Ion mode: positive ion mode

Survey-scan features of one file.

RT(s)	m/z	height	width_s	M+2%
515	162.040	5.2e5	29	-
515	179.041	5.1e5	10	-
515	177.043	5.0e5	13	-
515	400.125	4.9e5	28	-
517	102.055	5.4e6	10	-
517	713.065	4.2e6	12	77
517	711.068	3.6e6	12	-
517	74.060	2.4e6	9	-
517	717.059	2.0e6	12	40
517	709.071	1.8e6	12	-
517	338.049	1.6e6	13	-
517	446.053	8.3e5	12	-
517	444.056	7.8e5	12	-
517	499.056	6.7e5	12	-
517	501.053	5.8e5	9	-
517	448.050	5.1e5	12	-
517	497.059	4.8e5	12	-
518	165.088	4.2e7	12	-
518	120.066	3.6e7	9	1
518	156.077	2.6e7	10	1
518	125.076	1.9e7	9	-
518	104.107	3.2e6	41	-
518	107.065	2.1e6	7	-
518	78.067	1.6e6	10	-
518	164.085	1.6e6	13	-
518	270.148	1.1e6	16	-
518	110.071	8.7e5	10	-
518	311.108	5.8e5	10	-
518	124.073	5.7e5	9	-
518	124.087	5.5e5	80	-
518	265.066	5.1e5	10	-
520	132.066	1.3e8	13	1
520	203.066	1.1e7	16	-
520	133.069	7.5e6	13	-
520	86.060	2.5e6	9	6
520	185.056	1.3e6	16	-
520	114.055	7.2e5	13	-
520	88.112	6.9e5	13	-
520	164.091	5.3e5	10	-
521	225.048	5.9e5	19	-
522	258.110	1.3e8	19	-
522	125.000	7.4e5	15	-
522	132.060	6.1e5	16	-
522	184.073	5.2e5	21	-
527	94.062	1.8e6	7	-
527	260.114	1.6e6	21	-
528	280.091	9.7e5	18	-
528	258.121	6.5e5	18	-
530	441.162	2.7e7	15	3
530	90.055	2.0e6	13	-
530	125.076	2.0e6	10	-
530	130.063	1.0e6	12	-
530	129.066	7.7e5	13	-
530	251.124	7.1e5	16	-
534	94.062	2.3e6	7	-
534	666.131	6.2e5	13	14
534	380.111	5.2e5	12	-
537	147.076	5.8e5	4	-
539	104.107	4.1e6	25	-
539	124.087	4.8e5	35	-
540	84.044	3.4e6	6	-
542	148.073	1.0e8	7	-
542	132.050	1.2e6	7	-
542	146.092	1.0e6	15	-
543	102.068	1.8e6	7	-
546	84.044	9.9e6	6	-
546	348.069	8.2e5	15	-
548	170.055	2.7e6	10	-
548	295.139	6.6e5	9	-
549	130.042	4.9e5	20	-
551	148.073	4.3e8	15	1
551	84.044	1.7e7	10	-
551	147.077	1.1e7	15	15
551	102.068	6.1e6	9	-
551	102.055	1.4e6	26	-
552	130.050	3.7e8	16	1
552	131.047	8.4e7	16	1
552	171.076	1.5e7	18	-
552	664.115	6.9e6	15	13
552	508.123	6.8e5	9	-
553	148.080	2.6e6	15	-
553	148.122	1.2e6	13	-
555	148.078	2.0e6	13	-
555	130.089	1.4e6	16	-
555	148.027	1.1e6	16	-
555	130.012	9.3e5	16	-
556	130.046	1.9e6	10	-
558	87.055	4.4e6	6	-
559	134.064	3.4e6	13	-
559	134.058	1.6e6	13	-
559	493.110	1.3e6	13	-
561	133.061	7.3e7	12	1
561	116.034	2.5e6	12	-
561	88.039	7.2e5	7	-
561	74.023	7.1e5	15	-
561	90.055	5.0e5	15	-
562	84.044	7.8e6	7	-
562	233.076	4.7e6	13	-
562	87.055	4.6e6	7	-
562	132.066	2.4e6	16	4
562	192.050	1.6e6	17	-
562	174.040	9.7e5	17	-
564	368.082	1.1e6	16	-
564	120.066	9.1e5	20	-
564	203.066	6.8e5	15	-
564	430.064	5.9e5	17	-
564	394.078	5.3e5	19	-
565	177.039	1.7e7	16	-
565	423.110	6.2e6	13	4
565	141.018	3.0e6	16	-
565	360.060	2.8e6	19	-
565	104.071	2.4e6	17	-
565	194.066	2.1e6	17	-
565	129.018	1.7e6	15	-
565	377.087	1.2e6	19	-
565	95.013	1.2e6	16	-
565	251.069	1.1e6	12	-
565	276.998	1.0e6	16	-
565	255.016	1.0e6	16	-
565	237.006	8.9e5	17	-
565	293.097	5.5e5	17	-
565	210.061	5.4e5	17	-
567	378.083	4.8e6	19	3
567	191.066	9.5e5	15	-
567	373.037	5.9e5	17	-
568	361.056	1.1e7	17	3
568	383.038	7.7e6	16	3
568	199.021	2.6e6	15	-
568	382.042	2.0e6	16	-
568	743.088	7.9e5	13	8
568	399.012	7.4e5	17	-
568	375.040	5.4e5	26	-
568	232.042	5.3e5	17	-
568	435.019	5.1e5	17	-
569	88.039	1.2e6	9	-
569	224.076	1.1e6	10	-
569	551.073	6.3e5	19	18
569	190.071	5.9e5	10	-
569	166.071	5.4e5	17	-
571	76.039	3.7e6	7	-
571	88.112	6.5e5	15	-
571	436.089	4.8e5	7	-
572	308.090	1.1e8	10	4
572	106.050	1.9e7	9	-
572	84.044	6.3e6	6	-
572	110.057	4.9e6	7	-
572	216.063	2.0e6	13	-
572	311.095	1.2e6	10	-
572	179.048	1.1e6	10	-
572	162.076	1.1e6	13	-
572	466.099	6.7e5	6	-
572	233.059	6.5e5	10	-
572	79.043	6.5e5	7	-
572	76.021	5.5e5	10	-
575	330.072	2.8e6	7	9
575	508.110	1.6e6	6	-
575	148.012	6.8e5	20	-
577	84.044	1.3e7	16	-
577	399.144	5.2e6	13	43
577	131.034	1.1e6	18	-
577	136.064	1.0e6	19	-
578	148.060	2.2e8	19	1
578	102.055	9.4e6	15	-
578	252.107	7.4e5	10	-
578	513.139	7.4e5	10	-
578	98.984	6.3e5	7	-
578	184.004	5.7e5	10	-
580	149.064	1.3e7	18	1
580	154.074	4.0e6	18	-
580	149.058	2.2e6	19	-
580	491.157	1.5e6	12	-
580	184.058	5.0e5	18	-
581	118.086	2.2e6	34	-
581	184.062	1.4e6	21	-
581	130.046	7.0e5	19	-
581	148.053	6.1e5	19	-
583	148.054	1.6e6	16	-
583	148.056	1.5e6	18	-
583	242.126	7.5e5	16	-
583	85.048	5.5e5	18	-
584	184.073	5.4e8	18	1
584	367.139	4.8e7	16	2
584	206.055	3.4e6	26	-
584	125.000	2.4e6	18	-
584	185.071	1.7e6	18	-
584	98.984	1.0e6	13	-
584	550.206	7.0e5	12	-
584	148.068	5.9e5	18	-
586	389.121	1.3e6	19	-
587	184.142	1.3e6	12	-
587	148.013	7.7e5	16	-
588	427.105	9.1e5	18	-
588	86.096	5.5e5	18	-
590	184.138	1.1e6	13	-
591	104.107	1.6e6	31	-
591	395.160	8.0e5	24	-
591	161.128	7.0e5	19	-
591	222.029	5.4e5	25	-
596	262.050	6.3e6	46	-
596	134.045	5.8e6	13	-
